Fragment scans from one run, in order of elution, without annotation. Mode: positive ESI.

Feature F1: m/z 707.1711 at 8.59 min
707.170|100
265.085|3
685.434|3
329.221|3
530.840|3
281.251|3
663.119|3
84.056|3
226.058|3
213.053|2
643.824|2
447.114|2
283.174|2
704.483|2
285.174|2
650.727|2
149.134|2
651.447|2
268.202|2
330.849|2
374.101|2
692.581|2
695.424|2
372.095|2
679.471|2
372.126|2
705.180|2
564.644|2
705.465|2
446.115|2
603.682|2
704.208|2
311.294|2
671.434|2
705.060|2
179.116|1

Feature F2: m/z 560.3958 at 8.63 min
560.392|100
177.110|53
346.769|41
500.781|38
447.942|29
499.036|25
418.162|25
446.840|25
398.833|24
512.864|22
458.802|21
318.967|20
468.834|19
254.987|16
522.747|16
558.433|16
496.833|15
303.185|14
557.406|14
514.869|13
524.887|10
312.870|10
521.787|7
368.869|3

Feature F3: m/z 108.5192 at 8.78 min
88.003|100

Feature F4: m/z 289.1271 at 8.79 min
289.127|100
246.087|16
202.135|14
219.934|14
184.886|12
252.879|11
255.912|9

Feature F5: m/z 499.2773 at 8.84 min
499.280|100
496.496|24
284.806|23
329.122|22
338.870|19
82.947|18
198.912|17
162.908|15
388.863|15
436.860|15
304.856|14
300.884|13
302.867|13
285.808|12
497.384|12
302.833|12
391.854|11
362.860|11
379.012|7
252.880|5

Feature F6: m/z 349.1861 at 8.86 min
349.187|100
347.192|11
284.812|8
176.072|7
300.875|4

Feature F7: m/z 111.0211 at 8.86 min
97.012|100

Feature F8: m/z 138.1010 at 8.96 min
138.102|100
137.083|21

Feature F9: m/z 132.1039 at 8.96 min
132.101|100
91.512|41
117.561|19
100.511|14
108.515|10

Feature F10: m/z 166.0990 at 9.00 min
166.098|100
165.147|10
166.455|6

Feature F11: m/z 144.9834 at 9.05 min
121.967|100
144.981|79
103.955|28
104.956|15
123.963|15
131.966|14
122.063|4

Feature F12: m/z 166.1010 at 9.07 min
125.107|100
101.979|17
149.079|11

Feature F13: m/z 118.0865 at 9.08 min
118.087|100
118.067|35
117.064|27

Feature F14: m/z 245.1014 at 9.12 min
245.101|100
124.086|14
107.969|12
184.897|12

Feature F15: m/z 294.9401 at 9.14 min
158.970|100
226.951|54
206.129|25
226.997|22
254.281|21
90.974|17
293.100|16
170.036|15
294.938|13

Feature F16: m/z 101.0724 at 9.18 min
101.072|100
100.075|11
101.165|5

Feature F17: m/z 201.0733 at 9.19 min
159.054|100
187.105|66
152.159|19

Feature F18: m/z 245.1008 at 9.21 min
245.101|100
177.052|25
226.988|23
185.086|19
80.949|14
125.975|5

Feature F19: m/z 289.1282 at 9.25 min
289.126|100
287.158|19
242.842|19
220.938|17
113.087|12
184.891|12
219.050|9
287.342|3

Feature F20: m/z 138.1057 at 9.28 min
80.949|100

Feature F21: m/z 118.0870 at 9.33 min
118.086|100
118.104|41
117.099|38

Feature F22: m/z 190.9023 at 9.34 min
190.100|100
191.133|39
191.028|38
190.911|24

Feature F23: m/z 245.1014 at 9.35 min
245.101|100
90.975|32
107.968|13
217.161|11
162.099|3
170.019|3

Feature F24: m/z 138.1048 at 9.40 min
138.103|100
80.951|13

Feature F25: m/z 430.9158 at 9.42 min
226.954|100
322.855|52
429.262|46
306.916|40
227.957|36
368.870|29
375.068|28
415.255|26
300.884|22
233.231|10
153.853|6
232.764|6
294.103|6

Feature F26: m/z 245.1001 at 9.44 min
245.099|100
158.962|13
167.841|4

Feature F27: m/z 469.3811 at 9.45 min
469.383|100
422.792|17
467.359|14
222.911|12
450.156|11
266.923|8

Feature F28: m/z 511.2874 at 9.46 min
142.938|100
511.288|41
160.948|22
322.868|16
469.365|14
160.992|12
143.942|11
142.909|10
90.975|10
420.775|9
144.929|9
243.910|9
330.863|9
465.787|8
466.830|8
262.870|7
376.305|7
492.987|7
452.320|7
471.387|7
304.974|6
342.831|6
226.954|6
292.896|6
380.833|6
344.814|6
507.820|6
509.438|5

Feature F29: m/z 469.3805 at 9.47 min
469.378|100
422.814|15
287.172|12
340.937|11
218.920|9
400.963|8
374.820|8
440.797|7

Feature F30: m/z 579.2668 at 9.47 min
164.921|100
533.863|15
210.922|14
111.079|12
166.956|12
516.806|10
224.903|10
462.998|10
535.797|9
561.974|9
135.117|8
363.876|7
442.766|7
535.857|6
179.133|3

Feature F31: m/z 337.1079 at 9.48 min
337.105|100
335.112|38
267.142|37
227.076|30
310.819|10

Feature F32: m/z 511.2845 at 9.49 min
142.939|100
511.282|19
142.960|12
160.927|12
282.282|9
364.826|8
284.924|8
252.881|7
469.385|7
466.843|7
244.856|7
294.943|6
208.874|6
140.066|6
262.869|6
397.126|5
401.852|4
386.910|4
311.016|3

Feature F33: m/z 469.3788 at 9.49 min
469.375|100
287.164|16
352.808|12
378.853|11
442.751|11
422.820|11
450.824|11
222.894|11
169.165|9
420.789|9
257.092|8
380.832|4

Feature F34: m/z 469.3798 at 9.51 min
469.377|100
424.825|15
264.927|13
287.165|12
450.287|11
467.234|11
163.151|11
165.158|10
304.004|10
175.038|10
336.991|9
344.816|7

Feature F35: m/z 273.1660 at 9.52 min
273.168|100
217.018|23
222.990|23
204.063|20
248.972|19
144.084|17
251.727|5

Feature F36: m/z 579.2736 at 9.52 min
164.918|100
428.837|32
142.938|25
210.925|24
484.737|22
244.888|20
376.903|18
509.274|18
466.757|17
415.864|17
460.788|17
164.946|15
408.991|15
312.877|15
338.867|14
577.481|14
409.034|12
214.919|11
577.007|9
518.918|8
579.270|8
519.799|7

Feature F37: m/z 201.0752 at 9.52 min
201.074|100
101.070|37
114.959|27

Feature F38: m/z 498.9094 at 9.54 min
226.950|100
294.945|52
362.989|48
362.939|41
408.836|39
284.805|37
80.965|35
216.922|31
226.977|28
432.893|26
354.842|25
436.859|25
299.890|21
304.857|21
304.906|18
363.940|18
392.939|17
158.967|13
355.394|5

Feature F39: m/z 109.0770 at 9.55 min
109.077|100

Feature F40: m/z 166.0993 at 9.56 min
166.102|100
124.089|61
125.101|31
126.084|19
138.109|16
148.083|13

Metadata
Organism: Homo sapiens
Mass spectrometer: maXis
Extract: ethanol-water 1:1
Clinical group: healthy
Material: facial skin swab
Method: C18 reverse phase, ESI positive, maXis
Title: Shiseido skin samples
Keywords: skin, beauty products
